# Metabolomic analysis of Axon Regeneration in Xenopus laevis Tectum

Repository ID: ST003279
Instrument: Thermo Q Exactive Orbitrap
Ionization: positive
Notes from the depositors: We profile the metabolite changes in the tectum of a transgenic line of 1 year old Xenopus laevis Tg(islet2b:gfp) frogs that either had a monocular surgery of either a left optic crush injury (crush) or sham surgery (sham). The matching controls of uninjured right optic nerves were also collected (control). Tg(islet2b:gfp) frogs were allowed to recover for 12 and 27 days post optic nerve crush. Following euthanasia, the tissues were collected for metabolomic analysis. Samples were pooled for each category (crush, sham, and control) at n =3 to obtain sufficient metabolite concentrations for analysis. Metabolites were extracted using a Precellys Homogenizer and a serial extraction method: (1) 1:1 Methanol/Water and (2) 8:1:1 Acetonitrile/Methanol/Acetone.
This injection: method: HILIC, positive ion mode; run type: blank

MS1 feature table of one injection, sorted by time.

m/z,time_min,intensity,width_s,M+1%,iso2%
273.1662,7.84,8.9e4,3,15,-
255.1558,7.84,6.5e4,3,11,-
217.1040,7.84,6.2e4,2,9,-
313.1974,7.84,4.8e4,3,19,-
102.0915,7.85,1.6e5,3,5,-
83.0608,7.85,1.4e5,2,-,-
79.9901,7.85,9.8e4,3,-,-
111.0917,7.85,6.0e4,3,-,-
105.0424,7.88,3.4e5,3,14,-
232.1148,7.92,5.7e4,3,-,-
74.0969,8.06,3.7e5,3,6,-
104.1071,8.06,2.9e5,3,7,-
113.1073,8.06,1.5e5,3,10,-
102.0915,8.06,8.7e4,3,9,-
83.0608,8.06,5.3e4,3,-,-
79.9901,8.09,9.5e4,4,-,-
111.0917,8.09,6.2e4,4,-,-
284.3301,8.10,4.1e5,7,20,2
273.1662,8.10,9.7e4,5,13,-
255.1558,8.10,7.7e4,7,14,-
217.1040,8.10,6.7e4,5,7,-
313.1974,8.10,5.6e4,5,19,-
215.1247,8.10,5.3e4,7,8,-
232.1148,8.10,4.9e4,7,9,-
74.0969,8.20,7.9e4,2,-,-
284.3301,8.22,4.1e5,3,19,-
102.0914,8.22,2.4e5,2,-,-
83.0607,8.22,1.8e5,2,-,-
79.9901,8.22,1.2e5,3,-,-
111.0917,8.22,1.1e5,3,7,-
273.1662,8.22,8.7e4,3,14,-
106.0457,8.22,7.1e4,3,-,-
97.0762,8.22,6.6e4,3,-,-
255.1557,8.22,6.1e4,3,14,-
86.0968,8.22,5.8e4,4,-,-
313.1973,8.22,5.8e4,3,-,-
75.1002,8.22,4.6e4,3,-,-
284.3303,8.30,3.3e5,3,21,2
273.1664,8.30,8.1e4,3,16,-
79.9902,8.30,7.8e4,3,-,-
255.1559,8.30,6.3e4,3,-,-
111.0918,8.30,5.7e4,3,-,-
217.1041,8.30,5.6e4,3,-,-
313.1975,8.30,5.2e4,3,15,-
113.1073,8.35,1.5e5,2,-,-
102.0915,8.39,1.4e5,3,5,-
83.0608,8.39,1.2e5,3,6,-
215.1247,8.39,4.4e4,3,-,-
284.3302,8.42,3.5e5,4,21,-
113.1073,8.42,3.0e5,6,6,-
74.0969,8.44,2.7e5,3,-,-
104.1071,8.44,1.8e5,3,-,-
273.1662,8.44,9.3e4,4,15,-
255.1558,8.44,7.2e4,4,15,-
102.0915,8.44,7.1e4,3,-,-
111.0917,8.44,6.6e4,8,-,-
217.1040,8.44,5.8e4,8,10,-
313.1974,8.44,5.6e4,8,17,-
83.0608,8.44,5.1e4,3,-,-
232.1148,8.44,4.9e4,3,8,-
105.0424,8.49,1.4e5,4,-,-
284.3302,8.51,1.4e5,3,22,-
273.1662,8.51,5.1e4,3,-,-
105.0424,8.55,1.5e5,3,5,-
102.0915,8.62,1.9e5,2,-,-
79.9901,8.62,1.1e5,2,-,-
83.0607,8.62,1.1e5,2,-,-
111.0917,8.62,7.2e4,2,6,-
106.0457,8.62,4.6e4,2,-,-
97.0762,8.62,4.4e4,3,-,-
113.1073,8.67,2.6e5,5,-,-
104.1071,8.67,8.3e4,3,-,-
102.0915,8.71,1.6e5,3,-,-
83.0608,8.71,7.9e4,2,-,-
284.3302,8.75,3.2e5,4,19,2
273.1662,8.75,9.6e4,4,14,-
255.1558,8.75,7.8e4,5,13,-
217.1040,8.75,6.2e4,3,8,-
111.0917,8.75,6.1e4,5,-,-
313.1974,8.75,5.6e4,5,17,-
144.9818,8.75,4.2e4,4,6,45
102.0914,8.80,1.9e5,3,6,-
83.0607,8.80,1.2e5,3,6,-
79.9901,8.80,1.0e5,3,-,-
111.0916,8.80,7.8e4,3,-,-
86.0967,8.80,4.5e4,3,-,-
106.0457,8.80,4.5e4,3,-,-
97.0762,8.80,4.3e4,3,-,-
74.0969,8.84,2.0e5,2,5,-
113.1073,8.84,1.0e5,3,-,-
83.0607,8.90,1.5e5,5,-,-
79.9901,8.90,1.2e5,6,-,-
111.0917,8.90,7.1e4,5,7,-
106.0457,8.90,5.2e4,5,-,-
86.0967,8.90,5.1e4,5,-,-
97.0762,8.90,4.2e4,5,-,-
79.9901,8.95,5.4e4,3,-,-
284.3301,9.01,2.2e5,3,20,-
273.1662,9.01,6.9e4,3,13,-
255.1557,9.01,5.3e4,3,-,-
241.0487,9.01,5.1e4,4,-,-
227.0331,9.01,4.6e4,4,-,-
217.1040,9.01,4.5e4,3,10,-
313.1973,9.01,4.3e4,3,16,-
74.0969,9.02,4.4e4,4,-,-
102.0915,9.10,9.6e4,3,-,-
83.0608,9.10,7.8e4,3,-,-
79.9901,9.10,6.1e4,4,-,-
74.0969,9.12,1.1e5,3,11,-
104.1071,9.12,1.1e5,3,15,-
144.9817,9.15,4.7e4,2,4,46
79.9901,9.17,7.0e4,2,-,-
102.0915,9.20,1.4e5,4,5,-
83.0608,9.20,1.2e5,4,-,-
111.0917,9.20,4.7e4,6,5,-
113.1073,9.21,2.2e5,4,7,-
284.3302,9.21,2.1e5,3,20,2
273.1662,9.21,7.7e4,3,11,-
208.0387,9.21,7.4e4,2,7,-
241.0487,9.21,6.3e4,3,11,-
255.1558,9.21,6.2e4,3,14,-
227.0332,9.21,6.1e4,3,8,-
217.1040,9.21,4.7e4,3,9,-
313.1974,9.21,4.7e4,3,16,-
222.0543,9.21,4.5e4,3,8,-
105.0424,9.35,1.5e5,3,-,-
74.0969,9.35,8.4e4,3,-,-
104.1071,9.35,4.3e4,4,-,-
102.0915,9.41,1.1e5,3,-,-
284.3301,9.41,9.8e4,3,17,-
83.0608,9.41,8.7e4,4,-,-
79.9901,9.41,6.6e4,3,-,-
284.3301,9.46,2.2e5,3,19,-
208.0387,9.46,9.1e4,3,-,-
273.1662,9.46,7.9e4,3,14,-
227.0332,9.46,6.6e4,3,-,-
241.0487,9.46,6.6e4,3,-,-
255.1558,9.46,5.8e4,3,-,-
222.0543,9.46,5.5e4,5,-,-
313.1974,9.46,4.9e4,3,19,-
167.0123,9.46,4.9e4,6,-,-
217.1040,9.46,4.8e4,3,-,-
104.1071,9.46,4.7e4,3,-,-
144.9818,9.46,4.4e4,3,-,-
284.3301,9.51,1.7e5,3,19,-
208.0387,9.51,7.0e4,2,-,-
227.0331,9.51,6.1e4,2,-,-
273.1662,9.51,6.1e4,3,-,-
241.0487,9.51,5.2e4,2,-,-
255.1558,9.51,4.6e4,3,-,-
105.0424,9.57,4.8e4,3,-,-
104.1071,9.69,3.0e5,3,10,-
284.3302,9.69,1.5e5,2,20,-
83.0608,9.69,1.1e5,2,-,-
208.0387,9.69,5.3e4,3,-,-
241.0488,9.69,4.8e4,2,-,-
227.0332,9.69,4.5e4,2,-,-
273.1663,9.69,4.5e4,2,-,-
106.0458,9.70,5.1e4,5,-,-
113.1073,9.74,2.8e5,3,-,-
83.0607,9.74,1.7e5,2,-,-
79.9901,9.74,1.0e5,3,-,-
208.0387,9.74,7.5e4,2,-,-
111.0917,9.74,6.6e4,3,9,-
74.0969,9.76,4.8e4,3,-,-
284.3302,9.79,2.6e5,3,20,2
113.1073,9.79,2.5e5,5,7,-
273.1663,9.79,8.8e4,3,12,-
208.0388,9.79,8.0e4,2,9,-
255.1558,9.79,7.2e4,3,11,-
313.1974,9.79,5.8e4,3,16,-
227.0332,9.79,5.8e4,3,7,-
217.1040,9.79,5.6e4,3,-,-
241.0488,9.79,4.7e4,3,11,-
222.0543,9.79,4.3e4,3,8,-
113.1073,9.81,1.9e5,2,10,-
105.0424,9.81,6.8e4,6,-,-
74.0969,9.82,6.0e4,3,-,-
104.1071,9.86,1.9e5,2,-,-
83.0608,9.87,7.4e4,3,-,-
79.9901,9.87,6.1e4,2,-,-
104.1071,9.92,3.0e5,3,4,-
113.1073,9.92,1.6e5,3,-,-
102.0915,9.92,1.1e5,3,-,-
83.0608,9.92,8.3e4,3,-,-
79.9901,9.92,6.7e4,3,-,-
284.3301,10.04,1.9e5,3,20,-
105.0424,10.04,1.1e5,2,14,-
104.1071,10.04,8.5e4,2,-,-
273.1662,10.04,7.5e4,3,11,-
255.1558,10.04,5.7e4,3,-,-
313.1974,10.04,5.1e4,3,16,-
217.1040,10.04,4.6e4,3,-,-
102.0915,10.05,7.0e4,4,-,-
79.9901,10.05,5.5e4,3,-,-
284.3301,10.10,1.6e5,5,20,2
105.0424,10.10,8.4e4,2,-,-
217.1040,10.10,4.3e4,5,-,-
113.1073,10.13,2.7e5,5,6,-
83.0607,10.13,1.7e5,3,-,-
